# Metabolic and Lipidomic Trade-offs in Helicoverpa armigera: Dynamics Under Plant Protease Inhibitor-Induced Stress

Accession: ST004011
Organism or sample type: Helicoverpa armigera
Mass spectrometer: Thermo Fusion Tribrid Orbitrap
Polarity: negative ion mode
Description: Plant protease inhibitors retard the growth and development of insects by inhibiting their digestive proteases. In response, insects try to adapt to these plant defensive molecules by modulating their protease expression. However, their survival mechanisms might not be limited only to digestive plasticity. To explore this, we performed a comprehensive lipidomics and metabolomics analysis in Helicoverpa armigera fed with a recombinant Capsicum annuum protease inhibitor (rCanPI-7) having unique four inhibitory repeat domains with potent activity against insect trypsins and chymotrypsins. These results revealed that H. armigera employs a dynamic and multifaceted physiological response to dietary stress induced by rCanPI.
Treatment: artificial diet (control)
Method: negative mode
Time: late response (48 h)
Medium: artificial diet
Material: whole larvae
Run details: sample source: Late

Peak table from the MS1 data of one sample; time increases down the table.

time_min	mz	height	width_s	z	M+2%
2.72	577.2756	1.8e4	21	1	-
2.72	561.2575	1.4e4	21	-	-
2.72	416.3389	1.2e4	14	-	-
2.72	596.2389	1.1e4	27	-	-
2.75	768.2938	7.1e4	25	1	8
2.75	365.2311	3.5e4	18	1	-
2.75	622.2903	3.0e4	32	1	-
2.75	453.3226	2.7e4	30	1	-
2.75	810.1987	1.8e4	23	-	-
2.75	433.2181	1.7e4	18	-	-
2.75	696.2154	1.7e4	27	-	-
2.75	620.3380	1.3e4	28	-	-
2.75	898.2512	1.2e4	21	-	-
2.75	407.2576	1.1e4	14	-	-
2.75	816.4863	1.1e4	21	-	-
2.75	984.5532	9.8e3	25	-	-
2.75	658.3270	9.7e3	32	-	-
2.78	520.3043	6.5e4	16	1	-
2.78	748.2286	5.4e4	27	1	12
2.78	395.2915	4.2e4	16	1	-
2.78	475.2815	3.2e4	27	-	-
2.78	816.2162	2.7e4	27	1	-
2.78	742.2118	2.3e4	30	1	-
2.78	602.2246	2.2e4	25	-	-
2.78	690.2772	2.1e4	25	1	-
2.78	609.3307	1.8e4	25	-	-
2.78	830.2643	1.8e4	27	1	-
2.78	417.2859	1.6e4	23	-	-
2.78	590.2720	1.5e4	23	-	-
2.78	621.2573	1.5e4	34	-	-
2.78	758.2649	1.1e4	21	-	-
2.78	343.2489	9.4e3	28	-	-
2.81	581.3149	9.4e4	25	1	8
2.81	553.2704	5.9e4	32	1	-
2.81	610.4191	4.8e4	25	1	-
2.81	604.3314	4.0e4	23	1	-
2.81	836.2812	3.5e4	21	1	-
2.81	611.3261	3.4e4	36	-	-
2.81	622.3422	3.1e4	34	1	-
2.81	681.2444	2.9e4	23	1	-
2.81	551.2990	2.8e4	12	1	29
2.81	407.1873	2.4e4	27	1	-
2.81	904.2681	2.2e4	21	1	-
2.81	670.2125	1.9e4	21	-	-
2.81	404.2571	1.4e4	18	-	-
2.81	784.2680	1.3e4	28	-	-
2.81	764.2025	1.1e4	20	-	-
2.81	832.1899	9.5e3	18	-	-
2.84	366.2648	9.1e4	16	1	-
2.84	590.3471	3.5e4	27	1	-
2.84	485.2663	2.0e4	9	-	-
2.84	629.3150	1.8e4	16	1	-
2.84	884.2035	1.6e4	16	-	-
2.84	733.4175	1.4e4	14	-	-
2.84	590.3160	1.3e4	44	1	-
2.84	396.1611	1.3e4	25	-	-
2.84	878.1859	1.3e4	18	-	-
2.84	653.3015	1.2e4	16	-	-
2.84	972.2554	1.1e4	14	-	-
2.84	852.2553	9.5e3	23	-	-
2.87	440.1509	4.1e4	18	1	-
2.87	424.1558	3.2e4	18	1	-
2.87	812.5609	2.2e4	11	1	-
2.87	395.1531	2.2e4	20	-	-
2.87	374.3274	1.2e4	14	-	-
2.87	738.1994	1.0e4	25	-	-
2.87	550.3147	9.8e3	21	-	-
2.87	475.1761	9.6e3	25	-	-
2.90	372.2754	9.6e4	14	1	-
2.90	362.2467	4.0e4	16	1	28
2.90	407.2797	1.3e4	16	-	-
2.93	578.3461	2.6e4	14	-	-
2.93	502.2943	2.1e4	23	-	-
2.93	381.2316	1.5e4	20	-	-
2.96	530.3019	5.6e4	16	1	29
2.96	971.6111	4.1e4	14	1	16
2.96	1059.6633	3.0e4	11	1	25
2.96	640.3468	2.6e4	20	1	-
2.96	692.2796	2.2e4	16	1	-
2.96	1039.5985	2.1e4	12	1	-
2.96	1107.5859	1.5e4	12	-	-
2.96	507.3148	1.4e4	25	-	-
2.99	480.3094	5.1e4	12	-	-
2.99	670.2888	3.5e4	14	1	-
2.99	738.2765	3.3e4	16	1	-
2.99	1035.6633	3.2e4	11	1	-
2.99	598.2896	3.0e4	14	1	-
2.99	666.2772	2.7e4	16	1	-
2.99	624.2925	2.5e4	12	-	-
2.99	806.2640	2.3e4	16	1	-
2.99	387.1144	2.1e4	37	-	-
2.99	1103.6506	1.9e4	11	1	-
2.99	874.2511	1.7e4	16	1	-
2.99	948.2554	1.7e4	14	1	-
2.99	1127.6503	1.6e4	12	1	-
2.99	1171.6377	1.2e4	9	1	-
2.99	802.2520	1.2e4	14	-	-
2.99	541.3084	1.2e4	9	-	-
2.99	654.3100	1.1e4	14	-	-
2.99	1175.5737	1.1e4	11	-	-
3.02	812.2808	5.9e4	14	1	-
3.02	734.2648	1.8e4	14	1	-
3.02	828.2549	1.3e4	14	-	-
3.02	942.2384	1.2e4	12	-	-
3.02	896.2419	1.0e4	14	-	-
3.02	660.2907	1.0e4	11	-	-
3.05	880.2681	2.7e4	14	1	-
3.05	760.2664	1.9e4	16	-	-
3.05	540.3628	1.2e4	26	-	-
3.08	435.2516	5.4e4	21	-	-
3.08	310.9309	3.4e4	27	-	-
3.08	242.9434	2.3e4	28	-	-
3.08	402.2683	2.1e4	16	-	-
3.08	409.2266	1.5e4	11	-	-
3.08	409.2357	1.3e4	28	-	-
3.08	400.9091	1.2e4	23	-	-
3.08	425.2580	1.0e4	12	-	-
3.11	384.9350	5.7e4	25	-	-
3.11	619.4218	5.1e4	28	1	-
3.11	452.9227	4.8e4	23	-	-
3.11	446.9058	3.9e4	23	-	-
3.11	520.9099	3.1e4	23	-	-
3.11	514.8930	3.0e4	23	-	-
3.11	394.8909	2.5e4	28	-	-
3.11	582.8807	2.2e4	16	-	-
3.11	360.7145	2.0e4	28	-	-
3.11	299.0952	1.9e4	9	-	-
3.11	878.6240	1.8e4	12	-	-
3.11	497.3482	1.7e4	38	1	-
3.11	260.8736	1.4e4	27	-	-
3.11	328.0982	1.4e4	14	-	-
3.11	468.8964	1.3e4	25	-	-
3.11	268.7791	1.2e4	41	-	-
3.11	536.8841	1.2e4	12	-	-
3.11	306.9190	1.2e4	25	-	-
3.11	598.8541	1.1e4	21	-	-
3.11	270.2157	1.0e4	45	-	-
3.11	332.9218	9.9e3	12	-	-
3.14	316.9477	7.5e4	23	1	-
3.14	587.2538	6.6e4	9	1	-
3.14	501.3908	6.1e4	14	1	-
3.14	378.9184	5.0e4	30	-	-
3.14	248.9604	4.2e4	27	-	-
3.14	655.2413	3.9e4	7	1	-
3.14	513.2493	2.4e4	9	-	-
3.14	255.2329	2.2e4	22	-	-
3.14	723.2290	2.0e4	9	1	-
3.14	362.7142	1.8e4	35	-	-
3.14	441.2498	1.8e4	9	-	-
3.14	423.2516	1.8e4	17	-	-
3.14	581.2366	1.7e4	9	1	-
3.14	588.8973	1.7e4	21	-	-
3.14	383.3057	1.6e4	12	-	-
3.14	545.2763	1.6e4	13	-	-
3.14	509.2373	1.6e4	7	-	-
3.14	374.9064	1.4e4	18	-	-
3.14	362.9409	1.3e4	23	-	-
3.14	603.2281	1.2e4	12	-	-
3.14	468.2689	1.2e4	7	-	-
3.14	671.2153	1.2e4	7	-	-
3.14	462.8792	1.2e4	27	-	-
3.14	467.2527	1.2e4	7	-	-
3.14	717.2121	1.2e4	7	-	-
3.14	860.5775	1.2e4	7	-	-
3.14	535.2396	1.1e4	9	-	-
3.14	326.9033	1.1e4	30	-	-
3.14	767.5904	1.1e4	7	-	-
3.14	791.2161	1.1e4	9	-	-
3.14	440.8890	1.0e4	25	-	-
3.14	650.8685	9.5e3	12	-	-
3.14	510.8816	9.5e3	21	-	-
3.17	625.4696	9.3e4	40	1	10
3.17	347.1715	7.5e4	12	1	-
3.17	445.2596	4.2e4	15	1	-
3.17	444.3329	4.2e4	12	1	-
3.17	624.4570	3.4e4	63	-	-
3.17	610.3367	1.7e4	24	-	-
3.17	419.2681	1.6e4	11	-	-
3.17	436.2550	1.5e4	14	-	-
3.17	301.1660	1.3e4	12	-	-
3.17	529.2810	1.0e4	12	-	-
3.17	528.2139	1.0e4	11	-	-
3.17	421.2806	9.8e3	15	-	-
3.20	838.2965	6.7e4	5	-	-
3.20	832.2805	3.9e4	6	-	-
3.20	718.2967	3.2e4	10	-	-
3.20	619.3217	2.3e4	24	1	-
3.20	786.2842	1.8e4	8	-	-
3.20	625.3096	1.7e4	13	-	-
3.20	1065.6151	1.3e4	8	-	-
3.20	446.0891	1.2e4	10	-	-
3.23	236.1055	1.5e4	13	-	-
3.26	380.2813	6.1e4	15	1	-
3.26	997.6284	2.7e4	13	-	-
3.26	712.2779	1.7e4	28	1	72
3.26	618.3077	1.2e4	40	-	-
3.26	1109.6043	1.1e4	12	-	-
3.26	1145.6548	1.0e4	38	-	-
3.26	711.2701	1.0e4	33	-	-
3.27	610.3743	3.3e4	19	1	-
3.27	1129.6678	1.8e4	17	1	-
3.27	1146.6580	1.5e4	5	-	-
3.27	681.3294	1.5e4	15	-	-
3.27	563.3551	1.3e4	13	-	-
3.27	1171.6584	1.2e4	8	1	-
3.27	1139.6639	1.1e4	5	-	-
3.30	567.3205	8.4e4	19	1	-
3.30	904.6411	6.8e4	13	1	19
3.30	680.3265	2.0e4	38	-	-
3.30	1077.6686	1.6e4	17	1	64
3.30	596.3591	1.4e4	17	1	-
3.30	339.2543	1.3e4	26	-	-
3.30	540.3560	1.2e4	19	-	-
3.33	566.3832	8.5e4	17	-	-
3.33	696.3055	7.5e4	40	1	9
3.33	478.3218	7.1e4	14	1	-
3.33	650.3087	4.5e4	36	1	-
3.33	478.2656	3.9e4	13	-	-
3.33	862.5947	3.9e4	12	1	-
3.33	931.5822	3.8e4	15	1	13
3.33	567.3053	2.1e4	12	-	-
3.33	478.3388	1.8e4	12	-	-
3.33	601.3389	1.7e4	15	-	-
3.33	1041.6162	1.4e4	22	-	-
3.33	608.3581	1.2e4	13	-	-
3.36	281.2486	7.4e4	29	1	-
3.36	479.3157	3.1e4	20	-	-
3.36	583.3370	2.3e4	42	1	-
3.36	618.3202	1.9e4	35	-	-
3.36	478.2587	1.8e4	20	-	-
3.36	637.3439	1.1e4	40	-	-
3.36	624.2241	9.5e3	26	-	-
3.39	479.2748	4.6e4	29	-	-
3.39	562.3679	3.5e4	17	-	-
3.39	570.3729	3.2e4	13	1	-
3.39	475.2043	2.5e4	12	-	-
3.39	566.2882	2.3e4	15	-	-
3.39	481.4171	2.2e4	17	-	-
3.39	574.3256	1.8e4	15	-	-
3.39	1129.6018	1.6e4	28	1	-
3.39	566.4124	1.4e4	22	-	-
3.39	615.3534	1.3e4	15	-	-
3.39	566.4274	1.2e4	22	-	-
3.39	442.2973	1.2e4	14	-	-
3.39	1158.6947	1.1e4	19	-	-
3.39	566.2641	1.1e4	14	-	-
3.42	590.3224	6.6e4	16	1	-
3.42	980.5825	3.4e4	32	-	-
3.42	478.3274	3.2e4	20	1	-
3.42	479.2685	1.7e4	14	-	-
3.42	820.6088	1.5e4	11	-	-
3.42	566.4891	1.1e4	19	-	-
3.42	566.2033	9.7e3	15	-	-
3.45	623.4537	8.4e4	68	-	-
3.48	428.2843	4.4e4	14	1	-
3.48	548.3367	1.7e4	14	-	-
3.48	333.2208	1.1e4	21	-	-
3.51	470.3498	7.3e4	16	1	-
3.51	1135.6184	7.0e4	35	-	-
3.51	325.2751	6.6e4	18	1	-
3.51	979.5789	6.5e4	32	-	-
3.51	548.2882	2.7e4	37	-	-
3.51	562.2580	2.0e4	35	-	-
3.51	1137.6250	1.7e4	34	-	-
3.54	888.6103	8.3e4	16	1	16
3.54	480.3065	5.9e4	16	1	-
3.54	521.3349	2.0e4	11	1	-
3.54	1048.5699	1.2e4	32	-	-
3.54	1125.5893	1.2e4	30	-	-
3.54	539.2655	1.1e4	21	-	-
3.57	930.6568	8.2e4	18	1	18
3.57	545.2828	4.4e4	27	-	-
3.57	998.6451	2.6e4	16	-	-
3.57	910.5922	2.5e4	18	1	-
3.57	613.2692	1.8e4	34	-	-
3.57	1066.6314	1.7e4	19	-	-
3.57	819.6227	1.6e4	11	1	32
3.57	978.5789	1.2e4	19	-	-
3.57	467.2654	1.1e4	27	-	-
3.57	554.2315	9.9e3	16	-	-
3.57	535.2620	9.8e3	16	-	-
3.60	703.3253	8.8e4	42	1	6
3.60	1136.6214	3.9e4	34	-	-
3.63	566.3743	6.9e4	25	1	-
3.63	567.3735	2.6e4	16	-	-
3.63	962.5771	2.5e4	12	1	30
3.63	445.2838	2.2e4	20	-	-
3.63	578.2180	1.2e4	34	-	-
3.63	409.3281	1.1e4	19	-	-
3.66	608.2527	4.4e4	39	1	-
3.66	537.3286	4.2e4	16	1	-
3.66	342.2651	3.3e4	16	1	-
3.66	1047.5665	2.4e4	26	-	-
3.66	981.5854	1.0e4	30	-	-
3.69	764.2928	3.9e4	39	1	-
3.69	473.2835	3.1e4	32	-	-
3.69	459.2963	1.8e4	19	1	-
3.69	669.4007	1.3e4	16	1	-
3.69	677.2427	1.2e4	43	-	-
3.69	694.2898	1.2e4	35	-	-
3.71	615.2723	6.1e4	39	-	-
3.71	624.3057	5.1e4	41	-	-
3.71	374.2910	2.9e4	16	-	-
3.71	630.2433	1.9e4	35	1	-
3.71	625.3359	1.8e4	30	-	-
3.71	626.3027	1.5e4	39	1	-
3.71	1057.6024	1.5e4	32	1	-
3.71	1115.5535	1.4e4	30	1	-
3.71	660.3505	1.4e4	16	1	-
3.71	693.2964	1.4e4	35	-	-
3.71	576.2716	1.3e4	35	-	-
3.71	479.3343	1.1e4	19	-	-
3.71	592.2752	9.7e3	34	-	-
3.74	504.3096	3.0e4	18	1	-
3.74	437.3388	1.1e4	14	-	-
3.77	760.2803	2.3e4	41	-	-
3.77	598.2543	1.2e4	39	-	-
3.77	563.2734	1.1e4	41	-	-
3.80	671.4169	2.4e4	16	1	-
3.80	714.4715	2.0e4	28	-	-
3.80	808.5651	1.4e4	14	-	-
3.80	417.2855	1.1e4	43	-	-
3.80	606.2367	1.1e4	39	-	-
3.83	599.3203	5.9e4	19	1	-
3.83	717.4221	5.4e4	16	1	15
3.83	818.2313	3.7e4	36	-	-
3.83	692.2927	3.2e4	46	-	-
3.83	707.3933	3.1e4	16	1	36
3.83	676.2397	3.1e4	37	-	-
3.83	604.2399	2.8e4	39	-	-
3.83	832.2801	2.7e4	41	1	-
3.83	744.2273	2.2e4	39	1	-
3.83	786.2834	1.8e4	43	-	-
3.83	907.2867	1.7e4	34	1	-
3.83	698.2308	1.4e4	39	-	-
3.83	504.4058	1.2e4	14	-	-
3.83	686.3070	1.1e4	34	-	-
3.83	766.2178	1.0e4	43	-	-
3.83	651.3252	9.8e3	37	-	-
3.86	771.3126	4.1e4	46	1	-
3.86	536.2530	3.9e4	39	1	30
3.86	900.2671	1.9e4	48	-	-
3.86	442.1664	1.8e4	21	-	-
3.86	565.3352	1.6e4	64	-	-
3.86	364.2856	1.5e4	14	-	-
3.86	385.2705	1.5e4	16	-	-
3.86	740.2151	1.4e4	36	1	-
3.86	426.1715	1.4e4	18	-	-
3.86	257.2122	1.4e4	21	-	-
3.86	616.2748	1.1e4	39	-	-
3.86	364.2622	9.8e3	19	-	-
3.89	838.2963	5.6e4	48	1	-
3.89	974.2706	2.4e4	36	1	-
3.89	672.2275	2.0e4	43	1	35
3.89	812.2145	2.0e4	37	-	-
3.89	968.2539	1.2e4	37	-	-
3.92	750.2437	6.0e4	36	1	-
3.92	906.2835	3.6e4	39	-	-
3.92	329.0468	3.1e4	14	-	-
3.92	489.2773	2.9e4	23	1	-
3.92	401.0863	2.6e4	12	-	-
3.92	886.2185	2.3e4	41	1	-
3.92	363.2151	2.2e4	21	-	-
3.92	337.1995	1.8e4	21	1	-
3.92	880.2016	1.4e4	37	-	-
3.92	854.2703	1.2e4	46	-	-
3.95	350.2698	7.9e4	16	1	-
3.95	808.2024	1.1e4	34	-	-
3.95	948.1887	9.8e3	41	-	-
3.98	495.2419	7.1e4	18	1	-
3.98	524.2993	1.6e4	21	1	-
3.98	828.2673	1.5e4	32	1	-
3.98	437.3270	1.3e4	37	-	-
3.98	397.1684	1.2e4	23	-	-
3.98	581.3149	1.2e4	78	-	-
3.98	964.2417	9.9e3	32	-	-
4.01	954.2060	1.4e4	38	1	-
4.01	580.3357	1.1e4	20	-	-
4.01	270.7788	1.0e4	87	-	-
4.04	397.3068	1.5e4	18	-	-
4.04	896.2546	1.2e4	32	-	-
4.04	819.2347	1.2e4	36	1	-
4.04	649.3568	1.1e4	14	-	-
4.04	525.3347	1.0e4	34	-	-
4.04	436.2830	1.0e4	16	-	-
4.07	631.3309	4.0e4	16	1	-
4.07	553.3147	3.8e4	16	1	28
4.07	571.3401	1.4e4	16	1	-
4.07	1042.2570	1.1e4	38	1	-
4.07	447.3113	1.0e4	27	-	-
4.07	1022.1935	1.0e4	36	-	-
4.10	707.4374	3.8e4	14	1	-
4.10	699.3186	1.1e4	20	-	-
4.13	529.2804	8.4e4	18	1	-
4.13	519.2516	6.1e4	20	1	33
4.16	272.2311	1.0e4	14	-	-
4.19	627.4842	3.6e4	53	1	-
4.19	463.2911	1.4e4	14	-	-
4.22	580.3617	2.3e4	16	-	-
4.22	414.3010	2.0e4	18	1	-
